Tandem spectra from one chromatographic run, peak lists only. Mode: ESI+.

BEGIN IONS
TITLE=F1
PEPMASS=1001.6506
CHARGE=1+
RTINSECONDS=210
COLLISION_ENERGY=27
86.096 27
104.106 28
124.999 11
184.072 999
485.263 11
504.341 46
522.352 155
END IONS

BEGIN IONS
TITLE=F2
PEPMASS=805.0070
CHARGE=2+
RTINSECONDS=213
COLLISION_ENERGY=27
86.096 76
87.085 37
104.106 230
117.088 36
133.085 84
146.981 204
173.498 373
173.507 61
177.111 44
339.287 86
405.438 47
427.936 36
465.697 38
485.261 872
485.300 59
486.263 46
544.334 999
545.337 106
552.876 41
621.479 60
1066.856 39
1381.732 35
END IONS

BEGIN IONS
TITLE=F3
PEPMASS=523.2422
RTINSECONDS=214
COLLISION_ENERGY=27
86.096 21
104.106 151
105.110 34
184.072 999
185.075 236
505.345 59
523.243 25
END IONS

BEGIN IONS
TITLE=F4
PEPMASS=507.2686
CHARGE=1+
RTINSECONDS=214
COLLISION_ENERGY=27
359.180 8
507.268 999
END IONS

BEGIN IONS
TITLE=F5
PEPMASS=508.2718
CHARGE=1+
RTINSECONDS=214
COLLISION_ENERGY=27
184.072 14
508.272 999
END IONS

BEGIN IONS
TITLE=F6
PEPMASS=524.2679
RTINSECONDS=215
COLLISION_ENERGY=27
86.096 27
104.106 254
105.110 84
106.110 10
167.979 16
184.072 999
185.076 391
186.076 270
339.287 32
341.294 11
463.217 38
506.348 97
524.272 34
END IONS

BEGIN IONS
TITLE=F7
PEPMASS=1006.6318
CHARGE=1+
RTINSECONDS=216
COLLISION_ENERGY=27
86.096 30
104.106 295
124.999 14
184.072 999
258.108 15
339.287 11
504.341 130
522.352 413
END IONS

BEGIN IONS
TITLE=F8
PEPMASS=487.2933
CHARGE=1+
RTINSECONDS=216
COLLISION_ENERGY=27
85.064 13
91.054 62
92.057 21
105.069 16
111.079 17
127.074 14
133.100 999
134.104 688
135.107 149
147.079 21
148.083 11
148.843 11
149.095 61
150.098 41
153.090 24
154.093 16
171.101 28
172.104 29
319.107 64
375.169 308
431.232 38
487.294 38
END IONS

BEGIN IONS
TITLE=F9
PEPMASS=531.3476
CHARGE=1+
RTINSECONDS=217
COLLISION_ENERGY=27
85.064 33
91.054 31
109.064 23
111.080 59
123.079 17
125.095 18
127.075 36
129.090 15
133.100 999
134.104 435
147.079 35
148.083 16
149.095 210
150.098 94
153.090 103
154.093 25
171.100 263
172.104 96
189.111 214
190.114 92
338.202 17
486.290 26
END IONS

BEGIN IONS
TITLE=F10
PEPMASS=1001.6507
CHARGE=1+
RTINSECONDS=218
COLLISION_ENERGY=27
86.096 33
104.106 359
184.072 999
258.109 13
408.983 10
409.015 12
414.202 11
485.260 18
504.342 137
522.352 613
544.336 11
END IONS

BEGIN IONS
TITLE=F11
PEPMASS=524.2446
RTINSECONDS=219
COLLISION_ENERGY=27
86.096 37
87.099 12
104.106 416
105.110 131
106.110 17
124.999 11
167.979 27
184.072 999
185.076 384
186.076 266
339.287 34
341.294 12
463.217 84
506.348 137
524.246 69
END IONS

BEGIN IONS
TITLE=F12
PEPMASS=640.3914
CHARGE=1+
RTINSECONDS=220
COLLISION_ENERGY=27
84.080 26
111.091 324
156.076 18
156.112 999
293.209 12
524.270 11
END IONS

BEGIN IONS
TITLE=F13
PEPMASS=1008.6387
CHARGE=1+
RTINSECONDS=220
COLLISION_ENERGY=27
86.096 23
104.106 353
105.110 57
119.054 20
148.833 30
148.846 33
148.856 24
148.868 19
184.072 999
185.076 148
186.076 41
366.440 21
463.216 22
504.343 74
505.345 88
506.348 32
522.352 181
523.243 212
523.356 231
524.244 250
524.358 98
525.072 21
END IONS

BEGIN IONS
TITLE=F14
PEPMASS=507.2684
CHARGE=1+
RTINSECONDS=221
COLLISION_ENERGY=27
359.181 5
507.269 999
END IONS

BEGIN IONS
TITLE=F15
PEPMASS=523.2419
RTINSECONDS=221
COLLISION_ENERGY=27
86.096 27
104.106 330
105.110 75
184.072 999
185.076 237
258.108 10
340.291 16
505.345 109
523.243 48
END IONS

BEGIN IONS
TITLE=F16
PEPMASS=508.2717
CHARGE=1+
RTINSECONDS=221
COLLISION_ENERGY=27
508.183 6
508.201 6
508.272 999
508.341 5
508.360 7
END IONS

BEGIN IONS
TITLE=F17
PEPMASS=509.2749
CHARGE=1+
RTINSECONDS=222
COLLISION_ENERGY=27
173.502 37
453.214 9
509.275 999
END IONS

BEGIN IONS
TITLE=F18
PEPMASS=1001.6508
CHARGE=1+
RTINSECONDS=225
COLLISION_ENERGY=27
86.096 23
93.067 21
104.106 326
124.999 27
169.177 20
184.072 999
408.906 29
426.232 20
504.341 214
522.352 631
961.946 28
END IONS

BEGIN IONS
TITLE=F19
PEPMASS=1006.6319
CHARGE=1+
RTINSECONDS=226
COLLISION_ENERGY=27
86.096 29
104.106 277
184.072 999
258.108 12
394.281 11
407.454 12
504.341 134
522.352 418
562.623 10
606.600 11
668.646 11
925.677 10
END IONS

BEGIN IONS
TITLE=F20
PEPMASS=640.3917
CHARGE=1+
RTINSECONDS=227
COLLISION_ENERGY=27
84.080 22
111.091 291
156.112 999
293.210 10
463.216 12
523.172 11
524.271 17
END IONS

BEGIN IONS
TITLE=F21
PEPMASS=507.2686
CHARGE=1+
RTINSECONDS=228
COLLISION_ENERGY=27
359.181 6
507.268 999
END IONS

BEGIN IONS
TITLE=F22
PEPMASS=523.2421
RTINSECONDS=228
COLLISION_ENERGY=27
86.096 27
104.106 282
105.110 66
124.999 10
184.072 999
185.076 237
340.291 14
505.345 99
523.243 68
END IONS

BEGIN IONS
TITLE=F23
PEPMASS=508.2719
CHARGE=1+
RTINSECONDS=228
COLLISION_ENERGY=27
336.323 14
508.272 999
END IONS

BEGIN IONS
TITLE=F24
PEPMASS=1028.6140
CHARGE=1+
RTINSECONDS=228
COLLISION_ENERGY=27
86.096 47
104.106 438
137.980 25
146.981 237
234.169 23
269.733 22
330.945 24
339.287 138
354.846 24
407.331 27
407.362 29
485.260 999
490.473 26
544.289 47
544.334 594
670.837 29
905.028 28
END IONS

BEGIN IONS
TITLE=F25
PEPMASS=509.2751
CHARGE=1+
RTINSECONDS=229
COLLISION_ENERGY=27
86.081 5
223.187 6
252.081 5
301.198 6
337.327 10
453.212 12
509.275 999
END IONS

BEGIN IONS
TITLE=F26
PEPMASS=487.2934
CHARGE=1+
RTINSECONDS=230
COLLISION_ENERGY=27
85.064 19
91.054 64
92.057 29
111.080 17
127.074 16
133.100 999
134.104 654
135.107 147
147.079 35
149.095 63
150.098 45
153.090 23
171.101 18
172.103 25
220.933 20
319.107 122
350.889 40
354.217 17
375.169 489
407.816 17
431.231 41
487.293 72
END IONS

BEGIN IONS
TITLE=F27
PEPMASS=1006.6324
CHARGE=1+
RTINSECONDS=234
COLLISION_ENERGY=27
85.116 72
104.106 315
131.110 64
142.845 66
157.877 59
184.072 999
409.209 88
504.339 100
522.352 355
593.681 71
END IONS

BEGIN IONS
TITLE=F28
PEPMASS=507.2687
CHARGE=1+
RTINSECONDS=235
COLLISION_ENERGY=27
359.181 5
507.268 999
END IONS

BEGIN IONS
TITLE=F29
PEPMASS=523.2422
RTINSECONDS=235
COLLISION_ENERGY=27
86.096 25
104.106 220
105.110 50
184.072 999
185.076 230
340.291 10
505.345 75
523.242 70
END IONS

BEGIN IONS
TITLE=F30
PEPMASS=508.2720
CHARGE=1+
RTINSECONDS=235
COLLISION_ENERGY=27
184.072 6
336.324 22
508.272 999
END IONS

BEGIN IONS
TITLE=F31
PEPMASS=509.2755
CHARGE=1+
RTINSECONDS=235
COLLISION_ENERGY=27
98.968 12
241.758 14
304.893 14
453.212 15
509.275 999
END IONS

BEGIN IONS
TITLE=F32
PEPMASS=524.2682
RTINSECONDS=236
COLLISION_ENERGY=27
86.096 27
104.106 240
105.110 80
167.979 50
184.072 999
185.076 398
185.989 11
186.076 254
339.287 104
341.294 12
463.216 155
481.227 12
506.348 94
524.270 99
END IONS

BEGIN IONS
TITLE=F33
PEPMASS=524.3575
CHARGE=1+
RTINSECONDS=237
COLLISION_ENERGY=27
86.096 27
87.099 12
104.106 247
105.110 95
106.111 15
167.979 46
184.072 999
185.076 400
185.989 14
186.076 262
339.287 82
341.293 11
456.284 10
463.216 132
481.226 11
506.348 83
524.358 140
END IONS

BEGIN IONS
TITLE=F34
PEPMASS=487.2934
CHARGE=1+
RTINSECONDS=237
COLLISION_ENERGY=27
91.053 68
111.079 68
133.100 999
134.104 715
135.107 187
149.095 54
153.090 49
171.100 45
220.933 78
233.923 42
276.067 39
319.107 195
340.868 35
350.891 61
375.169 970
390.097 36
406.662 53
431.232 90
469.362 39
484.829 35
487.294 83
END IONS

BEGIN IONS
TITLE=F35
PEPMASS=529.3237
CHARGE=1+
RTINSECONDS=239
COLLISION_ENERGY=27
102.104 148
133.100 999
139.103 141
171.100 180
229.903 162
256.261 384
514.156 162
END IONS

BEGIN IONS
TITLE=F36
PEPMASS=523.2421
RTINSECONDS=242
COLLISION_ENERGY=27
86.096 21
104.106 210
105.110 45
184.072 999
185.076 228
505.345 66
523.242 63
END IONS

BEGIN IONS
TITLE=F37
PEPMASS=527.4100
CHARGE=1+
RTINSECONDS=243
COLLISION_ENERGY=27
89.059 29
108.089 9
111.931 9
133.085 46
134.089 12
165.090 15
169.084 12
177.110 13
183.102 9
197.079 29
256.262 412
257.265 458
275.276 14
297.168 23
298.171 53
328.202 10
342.305 20
368.856 10
408.916 12
445.757 10
509.402 11
527.410 999
END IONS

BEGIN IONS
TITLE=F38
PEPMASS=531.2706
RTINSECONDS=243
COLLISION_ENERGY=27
91.054 12
111.043 17
119.085 999
133.064 161
133.100 117
134.104 47
135.080 12
149.095 18
150.098 10
171.100 29
189.111 23
235.147 15
263.126 23
END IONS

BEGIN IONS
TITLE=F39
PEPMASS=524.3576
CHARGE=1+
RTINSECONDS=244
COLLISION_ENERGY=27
86.096 28
87.099 13
104.106 243
105.110 84
124.937 10
124.999 10
167.978 41
184.072 999
185.076 401
185.989 17
186.076 241
339.287 125
456.287 15
463.216 136
506.347 95
524.358 126
END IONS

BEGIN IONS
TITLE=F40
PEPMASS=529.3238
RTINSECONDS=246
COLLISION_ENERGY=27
80.054 202
133.085 208
133.100 999
134.904 178
137.864 192
171.101 206
216.760 229
245.896 195
257.265 264
297.203 197
406.261 268
424.849 198
END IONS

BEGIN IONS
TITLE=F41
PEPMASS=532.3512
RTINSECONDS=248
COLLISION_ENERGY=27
81.033 11
83.049 11
104.107 11
111.044 16
119.085 999
120.088 340
133.064 145
133.101 14
134.067 54
135.080 13
146.981 21
263.126 22
264.130 18
375.169 42
431.232 30
473.260 35
487.296 10
END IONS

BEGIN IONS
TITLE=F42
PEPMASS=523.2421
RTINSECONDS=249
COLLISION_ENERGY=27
86.096 27
104.106 202
105.110 49
184.072 999
185.076 227
505.345 66
523.242 71
END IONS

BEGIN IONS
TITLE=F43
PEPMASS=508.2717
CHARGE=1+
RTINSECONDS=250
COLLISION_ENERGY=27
75.941 10
78.908 11
156.864 10
227.224 11
262.273 11
336.324 30
508.272 999
END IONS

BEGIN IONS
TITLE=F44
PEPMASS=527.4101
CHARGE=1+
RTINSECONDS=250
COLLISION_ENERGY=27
89.059 117
90.062 15
133.085 131
134.088 32
152.861 15
165.090 21
169.084 23
177.111 38
197.079 27
256.262 331
257.265 352
262.814 14
297.167 19
298.171 20
327.199 38
328.203 45
408.664 20
439.839 13
509.405 16
527.410 999
END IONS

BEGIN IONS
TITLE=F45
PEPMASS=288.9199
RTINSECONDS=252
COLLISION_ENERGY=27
90.976 999
204.130 20
220.933 66
END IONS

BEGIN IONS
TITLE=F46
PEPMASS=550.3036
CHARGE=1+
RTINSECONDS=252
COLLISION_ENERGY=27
104.106 21
105.110 21
119.085 999
120.088 459
121.091 43
133.064 158
134.067 62
184.072 111
185.075 29
186.076 22
242.251 22
251.761 19
263.126 51
264.129 77
265.132 38
288.919 29
297.308 21
377.393 20
406.079 23
429.857 20
533.278 38
END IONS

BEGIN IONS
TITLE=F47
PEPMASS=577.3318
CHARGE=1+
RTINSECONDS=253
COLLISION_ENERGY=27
89.059 85
90.033 20
102.067 25
119.085 999
120.088 350
133.064 194
133.085 80
134.067 78
135.079 37
150.098 19
177.111 23
263.126 120
264.129 92
268.831 21
288.921 23
357.331 20
381.713 22
406.215 20
406.251 24
406.289 22
406.319 28
532.273 59
END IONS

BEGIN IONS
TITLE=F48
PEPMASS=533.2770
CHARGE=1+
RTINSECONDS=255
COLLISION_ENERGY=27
80.054 20
89.059 95
104.106 42
119.085 999
120.088 358
121.091 54
133.064 119
133.085 104
134.067 39
146.981 24
177.111 33
237.162 75
259.168 22
260.172 21
375.171 54
376.173 96
408.268 22
408.300 28
431.232 43
432.235 93
474.263 95
488.298 44
END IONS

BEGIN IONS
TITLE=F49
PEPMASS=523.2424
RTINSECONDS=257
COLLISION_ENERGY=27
86.096 23
104.106 199
105.110 43
184.072 999
185.076 239
340.290 10
455.283 10
505.345 68
523.242 21
END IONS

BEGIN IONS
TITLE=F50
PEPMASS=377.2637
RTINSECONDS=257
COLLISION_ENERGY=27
93.935 18
139.180 16
220.932 18
377.264 999
END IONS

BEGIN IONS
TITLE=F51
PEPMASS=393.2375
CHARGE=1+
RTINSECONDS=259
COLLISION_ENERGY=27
160.043 59
196.095 52
204.232 58
262.176 67
263.179 155
289.800 59
364.224 56
375.301 64
376.257 999
END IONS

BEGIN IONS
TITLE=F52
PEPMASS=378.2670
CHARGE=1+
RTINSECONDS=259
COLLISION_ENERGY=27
127.091 63
171.925 54
356.109 64
378.267 999
END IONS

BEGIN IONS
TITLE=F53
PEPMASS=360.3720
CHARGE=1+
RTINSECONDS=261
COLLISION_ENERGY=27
88.075 6
106.086 8
342.361 29
360.372 999
END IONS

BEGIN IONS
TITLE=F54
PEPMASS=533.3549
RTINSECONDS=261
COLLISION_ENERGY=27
86.929 30
89.059 117
91.054 35
104.106 36
119.085 999
120.088 182
121.091 39
133.064 163
133.085 99
134.067 48
146.980 53
177.111 32
237.150 32
237.162 130
256.261 46
260.171 37
375.168 126
376.173 239
431.232 57
432.234 231
474.265 62
488.297 80
END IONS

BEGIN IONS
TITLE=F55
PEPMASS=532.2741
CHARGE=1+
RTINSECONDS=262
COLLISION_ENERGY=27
83.049 13
91.053 15
104.106 95
119.085 999
120.088 372
133.064 181
133.100 21
134.067 53
134.103 21
135.079 15
146.981 39
150.098 16
256.261 26
259.167 49
303.193 19
319.107 16
327.287 19
375.169 440
431.232 335
435.363 13
473.260 153
487.294 137
END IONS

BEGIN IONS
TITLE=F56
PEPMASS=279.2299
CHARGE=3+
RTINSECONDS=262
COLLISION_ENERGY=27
80.947 324
81.069 141
93.069 54
95.085 205
99.080 58
107.085 65
109.101 131
121.100 67
123.116 82
133.100 48
135.116 72
137.131 47
147.116 75
149.022 999
161.131 35
165.127 44
173.131 36
173.495 50
173.504 103
261.220 71
279.230 251
483.750 36
END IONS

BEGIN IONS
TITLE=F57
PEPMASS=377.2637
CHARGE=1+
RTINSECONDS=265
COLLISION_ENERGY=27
89.059 35
133.085 17
185.876 11
195.121 13
210.814 11
218.204 12
277.824 13
377.264 999
END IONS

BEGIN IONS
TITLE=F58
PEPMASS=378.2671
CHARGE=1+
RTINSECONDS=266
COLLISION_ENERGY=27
79.003 49
141.150 53
169.137 43
236.758 51
241.768 44
286.132 49
378.267 999
END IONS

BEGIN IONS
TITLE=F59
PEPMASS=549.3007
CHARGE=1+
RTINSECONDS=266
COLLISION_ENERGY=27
95.048 24
104.106 63
113.964 26
119.085 999
120.088 370
133.064 196
134.067 87
184.072 251
185.075 51
187.994 26
210.880 27
263.126 77
264.129 66
284.733 25
344.669 35
398.854 25
408.327 26
408.368 35
532.273 36
END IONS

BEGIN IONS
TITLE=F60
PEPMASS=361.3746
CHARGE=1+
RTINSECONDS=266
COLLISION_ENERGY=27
81.044 7
106.086 13
111.035 6
156.947 6
194.821 6
296.031 6
308.939 7
309.766 6
328.775 6
340.215 6
343.364 18
361.375 999
END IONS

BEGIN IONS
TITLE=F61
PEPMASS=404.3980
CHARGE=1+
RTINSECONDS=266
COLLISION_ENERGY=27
80.947 17
86.871 15
103.948 16
106.859 14
148.823 23
148.835 27
148.846 24
148.858 24
248.739 14
249.816 15
268.248 17
283.261 42
338.031 14
340.355 27
341.358 35
342.362 165
386.387 17
396.767 15
404.398 999
END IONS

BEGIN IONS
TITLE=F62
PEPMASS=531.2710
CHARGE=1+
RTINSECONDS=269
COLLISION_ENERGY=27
81.033 14
111.044 18
119.085 999
133.064 140
133.100 72
134.104 23
135.079 13
149.095 10
189.111 15
235.147 14
263.126 23
END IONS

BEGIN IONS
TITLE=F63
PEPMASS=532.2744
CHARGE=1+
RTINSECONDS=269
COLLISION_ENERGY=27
104.106 39
109.031 36
119.085 999
120.088 426
133.064 134
133.100 54
134.067 36
134.104 28
256.261 29
263.126 43
292.995 30
319.107 57
375.169 590
431.232 460
473.261 107
487.293 178
END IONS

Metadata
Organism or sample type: Helicoverpa armigera
Instrument: Thermo Fusion Tribrid Orbitrap
Study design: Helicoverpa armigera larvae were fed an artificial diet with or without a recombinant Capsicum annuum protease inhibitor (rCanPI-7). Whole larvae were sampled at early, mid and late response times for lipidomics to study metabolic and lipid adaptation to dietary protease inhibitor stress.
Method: positive mode
Treatment: artificial diet (control)
Material: whole larvae
Medium: artificial diet
Time: mid response (12-24 h)
Title: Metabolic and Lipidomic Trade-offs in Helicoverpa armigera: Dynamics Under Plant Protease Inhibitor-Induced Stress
